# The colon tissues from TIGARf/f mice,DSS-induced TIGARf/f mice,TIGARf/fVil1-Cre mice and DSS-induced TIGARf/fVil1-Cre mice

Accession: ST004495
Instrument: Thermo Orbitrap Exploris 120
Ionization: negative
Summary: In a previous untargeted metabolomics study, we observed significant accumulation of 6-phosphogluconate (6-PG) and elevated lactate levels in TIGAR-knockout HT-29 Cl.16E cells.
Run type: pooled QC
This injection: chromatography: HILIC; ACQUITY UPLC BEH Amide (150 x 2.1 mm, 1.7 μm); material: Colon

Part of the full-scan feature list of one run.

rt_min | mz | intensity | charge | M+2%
4.51 | 118.0160 | 7.4e4 | - | -
4.51 | 146.8635 | 6.8e4 | - | -
4.51 | 118.9926 | 4.8e4 | - | -
4.52 | 80.0016 | 1.4e5 | - | -
4.53 | 119.9470 | 2.3e5 | - | -
4.53 | 143.8685 | 9.0e4 | - | -
4.53 | 92.0254 | 8.9e4 | - | -
4.53 | 154.8687 | 8.7e4 | - | -
4.53 | 141.9804 | 8.2e4 | - | -
4.53 | 121.9441 | 8.1e4 | - | -
4.53 | 138.8901 | 8.0e4 | - | -
4.53 | 156.8657 | 4.7e4 | - | -
4.53 | 145.8655 | 4.1e4 | - | -
4.53 | 80.9651 | 3.8e4 | - | -
4.53 | 108.9016 | 3.7e4 | - | -
4.54 | 151.0262 | 2.0e5 | 1 | -
4.54 | 79.9574 | 1.1e5 | - | -
4.54 | 118.0160 | 1.1e5 | - | -
4.54 | 153.0017 | 9.0e4 | - | -
4.54 | 106.9809 | 7.1e4 | - | -
4.54 | 112.9993 | 7.1e4 | - | -
4.54 | 79.0176 | 6.1e4 | - | -
4.54 | 126.0309 | 5.0e4 | - | -
4.54 | 95.9345 | 4.4e4 | - | -
4.54 | 159.8452 | 3.3e4 | - | -
4.55 | 112.9224 | 2.8e5 | - | -
4.55 | 116.9286 | 2.3e5 | - | -
4.55 | 96.9221 | 2.3e5 | - | -
4.55 | 121.0157 | 1.3e5 | - | -
4.55 | 112.0153 | 1.2e5 | 1 | -
4.55 | 117.0208 | 1.2e5 | 1 | 99
4.55 | 110.8990 | 8.2e4 | - | -
4.55 | 119.0236 | 7.1e4 | 1 | -
4.55 | 72.9931 | 5.6e4 | - | -
4.55 | 82.0285 | 5.5e4 | - | -
4.55 | 85.0295 | 5.1e4 | - | -
4.55 | 92.0129 | 4.5e4 | - | -
4.55 | 159.9054 | 4.1e4 | - | -
4.55 | 122.0347 | 3.7e4 | - | -
4.56 | 148.8638 | 2.2e5 | - | -
4.56 | 99.9258 | 1.3e5 | - | -
4.56 | 108.9020 | 1.2e5 | - | -
4.57 | 131.8900 | 1.3e5 | - | -
4.57 | 140.9864 | 8.1e4 | - | -
4.57 | 80.9652 | 7.0e4 | - | -
4.57 | 158.8467 | 6.0e4 | - | -
4.57 | 154.9338 | 4.3e4 | - | -
4.58 | 94.9807 | 8.8e4 | - | -
4.59 | 99.9258 | 1.5e5 | - | -
4.59 | 128.0354 | 8.5e4 | - | -
4.59 | 116.9725 | 6.6e4 | - | -
4.60 | 138.8602 | 1.4e5 | - | -
4.60 | 129.0194 | 1.0e5 | - | -
4.60 | 152.9366 | 6.0e4 | 1 | -
4.60 | 88.0040 | 4.6e4 | - | -
4.60 | 116.0354 | 3.3e4 | - | -
4.61 | 116.9286 | 2.3e5 | - | -
4.61 | 143.8922 | 2.2e5 | - | -
4.61 | 75.0088 | 1.9e5 | 1 | -
4.61 | 116.9178 | 1.4e5 | - | -
4.61 | 118.9926 | 1.1e5 | - | -
4.61 | 126.0309 | 8.9e4 | 1 | -
4.61 | 98.9068 | 6.0e4 | - | -
4.61 | 72.9931 | 5.6e4 | - | -
4.62 | 96.0203 | 3.1e5 | - | -
4.62 | 119.9470 | 2.5e5 | - | -
4.62 | 84.9907 | 2.5e5 | 1 | -
4.62 | 80.0016 | 1.8e5 | - | -
4.62 | 121.0157 | 1.2e5 | - | -
4.62 | 111.0201 | 1.1e5 | - | -
4.62 | 118.0160 | 1.0e5 | - | -
4.62 | 121.9441 | 9.9e4 | - | -
4.62 | 116.9725 | 9.6e4 | - | -
4.62 | 104.0129 | 7.1e4 | - | -
4.62 | 108.0316 | 6.4e4 | - | -
4.62 | 79.0176 | 6.3e4 | - | -
4.62 | 115.0401 | 5.9e4 | - | -
4.62 | 106.0285 | 5.3e4 | 1 | -
4.62 | 106.0410 | 5.1e4 | 1 | -
4.62 | 127.0150 | 4.7e4 | - | -
4.62 | 123.0185 | 4.2e4 | - | -
4.62 | 122.0347 | 3.9e4 | - | -
4.62 | 134.0109 | 3.7e4 | - | -
4.62 | 107.0236 | 3.4e4 | - | -
4.62 | 103.0176 | 3.3e4 | - | -
4.62 | 71.0139 | 1.4e5 | - | -
4.62 | 109.0156 | 1.1e5 | - | -
4.62 | 93.0095 | 7.6e4 | 1 | -
4.62 | 154.8688 | 7.5e4 | - | -
4.62 | 144.0667 | 6.7e4 | - | -
4.62 | 157.8626 | 5.8e4 | - | -
4.62 | 117.0557 | 5.4e4 | - | -
4.62 | 151.8741 | 4.1e4 | - | -
4.63 | 83.0251 | 1.5e5 | - | -
4.63 | 92.0254 | 1.1e5 | - | -
4.63 | 144.8664 | 9.9e4 | - | -
4.63 | 87.0452 | 3.7e4 | - | -
4.64 | 95.0251 | 7.7e4 | - | -
4.64 | 146.8635 | 5.5e4 | - | -
4.64 | 125.0432 | 4.7e4 | - | -
